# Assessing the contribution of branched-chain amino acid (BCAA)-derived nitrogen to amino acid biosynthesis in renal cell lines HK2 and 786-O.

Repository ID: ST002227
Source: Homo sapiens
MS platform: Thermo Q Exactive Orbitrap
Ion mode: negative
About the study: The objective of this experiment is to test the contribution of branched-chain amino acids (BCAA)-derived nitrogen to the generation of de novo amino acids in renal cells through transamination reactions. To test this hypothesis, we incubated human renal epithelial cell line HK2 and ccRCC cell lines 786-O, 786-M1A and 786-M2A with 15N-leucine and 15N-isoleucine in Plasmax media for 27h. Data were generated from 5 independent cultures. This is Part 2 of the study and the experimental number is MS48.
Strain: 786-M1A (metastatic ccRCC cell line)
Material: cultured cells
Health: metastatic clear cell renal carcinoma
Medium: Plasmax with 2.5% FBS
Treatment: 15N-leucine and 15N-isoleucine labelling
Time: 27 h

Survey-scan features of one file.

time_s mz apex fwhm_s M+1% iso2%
342 85.029 2.8e5 12 - -
342 96.977 2.2e5 17 - -
342 164.114 8.9e4 14 - -
342 184.822 6.3e4 20 - -
342 220.007 6.1e4 24 - -
344 117.075 2.6e5 23 - -
344 263.182 1.6e5 13 - -
344 298.087 1.4e5 14 - -
345 132.868 5.3e5 5 - -
345 223.798 2.5e5 13 - -
345 221.800 1.7e5 13 - -
345 225.795 1.4e5 13 - -
345 180.827 6.7e4 23 - -
346 176.817 2.7e5 19 - -
346 127.897 2.7e5 17 - -
346 271.233 9.7e4 14 - -
347 178.815 4.5e5 19 - -
347 180.813 2.0e5 19 - -
347 126.126 6.3e4 19 - -
347 124.117 5.4e4 20 - -
349 124.126 6.1e4 19 - -
350 98.967 6.2e5 6 - -
350 123.115 2.1e5 23 - -
350 94.925 1.5e5 5 - -
350 174.030 1.2e5 11 - -
351 182.080 2.3e5 11 - -
351 136.877 1.5e5 15 - -
351 213.784 1.2e5 14 - -
351 215.781 9.6e4 13 - -
351 246.897 8.9e4 10 - -
351 211.786 8.4e4 11 - -
351 184.077 7.4e4 13 - -
351 286.890 7.4e4 10 - -
351 121.944 7.0e4 18 - -
353 138.875 1.7e5 13 - -
353 180.926 1.1e5 10 - -
353 198.892 5.6e4 14 - -
353 214.783 5.3e4 11 - -
353 140.872 5.1e4 13 - -
354 119.947 2.2e5 19 - -
354 238.884 5.3e4 9 - -
355 136.891 5.3e5 8 - -
355 199.805 8.5e4 31 - -
355 256.850 4.9e4 10 - -
356 116.928 2.0e5 11 - -
356 195.810 1.3e5 28 - -
356 258.847 4.9e4 9 - -
358 121.029 6.5e5 28 - -
358 168.836 2.9e5 40 - -
358 115.053 7.0e4 5 - -
359 92.928 7.4e5 5 - -
359 96.977 1.9e5 21 - -
359 346.878 1.9e5 20 26 -
359 197.807 1.4e5 41 - -
359 151.061 1.1e5 21 - -
359 93.019 9.7e4 24 - -
360 103.999 5.5e5 10 - -
360 170.833 4.5e5 41 - -
360 173.828 4.4e5 35 - -
360 172.829 2.4e5 41 - -
360 174.828 9.1e4 16 - -
360 250.834 5.6e4 11 - -
360 230.987 5.5e4 11 - -
360 175.826 5.3e4 20 - -
361 281.150 1.1e5 177 - -
363 348.875 1.1e5 20 - -
363 172.842 1.0e5 21 - -
364 100.985 7.5e5 21 - -
364 189.034 5.2e5 18 - -
364 115.053 3.9e5 6 - -
364 165.019 2.5e5 194 11 -
365 255.034 2.5e5 21 - -
365 333.012 1.1e5 16 - -
365 76.959 6.9e4 29 - -
365 215.092 6.5e4 15 - -
365 127.026 5.4e4 13 - -
365 240.064 5.2e4 31 - -
368 270.898 2.6e5 44 - -
368 188.041 1.0e5 16 - -
368 174.839 9.1e4 26 - -
368 254.038 6.1e4 19 - -
368 120.949 5.3e4 13 - -
369 130.957 7.3e5 35 - -
369 256.059 3.9e5 40 - -
369 154.037 2.5e5 43 - -
369 111.020 1.9e5 18 - -
369 265.147 9.6e4 33 - -
369 208.942 7.2e4 18 - -
369 147.030 6.6e4 24 - -
369 252.168 5.6e4 7 - -
369 131.957 5.4e4 10 - -
370 123.902 2.6e5 26 - -
370 125.900 1.2e5 7 - -
370 174.829 1.1e5 24 - -
370 208.924 7.7e4 21 - -
370 153.868 7.5e4 39 - -
370 96.960 7.0e4 11 - -
370 307.166 5.6e4 17 - -
370 155.865 5.1e4 33 - -
371 138.860 3.5e5 59 - -
371 258.056 1.4e5 38 - -
371 118.951 9.6e4 49 - -
371 411.089 6.6e4 33 - -
371 330.165 6.0e4 10 - -
373 212.023 3.1e5 29 - -
373 269.900 1.1e5 45 - -
373 96.966 7.4e4 12 - -
373 116.060 6.5e4 16 - -
373 386.182 6.3e4 34 - -
373 132.862 5.8e4 25 - -
373 138.890 5.3e4 21 - -
373 257.062 4.8e4 29 - -
375 121.029 6.1e5 16 - -
375 132.954 3.1e5 35 - -
375 96.978 1.6e5 10 - -
375 417.179 1.6e5 40 24 -
375 236.105 5.1e4 21 - -
376 293.175 5.9e5 41 - -
376 154.869 2.0e5 38 - -
376 140.071 9.4e4 45 - -
376 125.900 8.7e4 14 - -
376 271.898 5.0e4 29 - -
376 201.076 5.0e4 29 - -
378 189.076 9.2e4 39 - -
378 161.045 9.0e4 41 - -
378 191.019 7.0e4 25 - -
378 331.983 5.6e4 14 - -
379 316.140 7.3e4 35 - -
379 176.843 5.8e4 4 - -
379 274.792 4.9e4 15 - -
380 268.800 7.2e5 40 - -
380 135.894 4.0e5 45 - -
380 112.017 1.4e5 10 - -
380 244.118 8.0e4 31 - -
380 116.056 6.7e4 18 - -
380 421.929 5.9e4 33 - -
381 103.999 4.9e5 11 - -
381 152.872 3.1e5 35 - -
381 330.753 1.3e5 35 - -
381 177.033 7.1e4 34 - -
381 126.905 6.8e4 20 - -
381 397.197 6.5e4 29 - -
383 331.149 1.6e5 32 - -
383 419.176 5.6e4 6 - -
383 309.170 5.3e4 19 - -
384 329.152 4.1e5 35 - -
384 96.922 3.3e5 18 - -
384 382.721 9.2e4 28 - -
384 223.108 7.0e4 15 - -
384 162.040 6.0e4 16 - -
384 145.028 5.3e4 25 - -
384 440.679 5.0e4 24 - -
384 156.866 4.8e4 13 - -
385 275.098 3.7e5 30 17 -
385 141.923 2.4e5 88 - -
385 99.926 1.8e5 66 - -
385 274.104 1.5e5 25 - -
385 96.977 1.4e5 16 - -
385 96.960 1.2e5 21 - -
385 227.128 7.7e4 23 - -
386 112.017 2.3e5 6 - -
386 386.715 1.9e5 31 - -
386 388.712 1.1e5 29 - -
386 82.954 8.0e4 6 - -
386 224.069 7.1e4 14 - -
386 347.137 7.0e4 38 - -
386 147.030 6.0e4 5 - -
388 328.168 1.9e5 32 26 -
388 137.891 1.5e5 48 - -
388 294.179 1.2e5 33 - -
388 170.082 1.0e5 15 - -
388 239.129 6.4e4 36 - -
388 448.667 5.9e4 29 - -
389 188.092 7.3e5 29 10 -
389 162.839 1.8e5 20 - -
389 160.842 1.8e5 28 - -
389 204.087 1.7e5 26 - -
389 242.103 1.6e5 29 - -
389 324.762 1.5e5 35 - -
389 330.156 9.5e4 29 - -
389 156.066 9.0e4 25 - -
389 233.103 7.8e4 35 - -
389 564.584 7.1e4 14 - -
389 143.035 5.8e4 8 - -
390 212.928 6.2e5 18 - -
390 121.029 5.3e5 10 - -
390 112.017 2.5e5 10 - -
390 150.032 1.6e5 14 - -
390 226.108 9.0e4 30 - -
390 210.921 7.7e4 18 - -
390 419.932 5.5e4 14 - -
390 202.072 5.1e4 25 - -
391 268.901 6.0e5 44 - -
391 270.798 4.9e5 40 - -
391 290.905 2.6e5 15 - -
391 328.756 2.5e5 35 - -
391 444.673 1.7e5 31 - -
391 384.718 1.6e5 34 - -
391 442.676 1.6e5 26 - -
391 560.591 1.4e5 33 - -
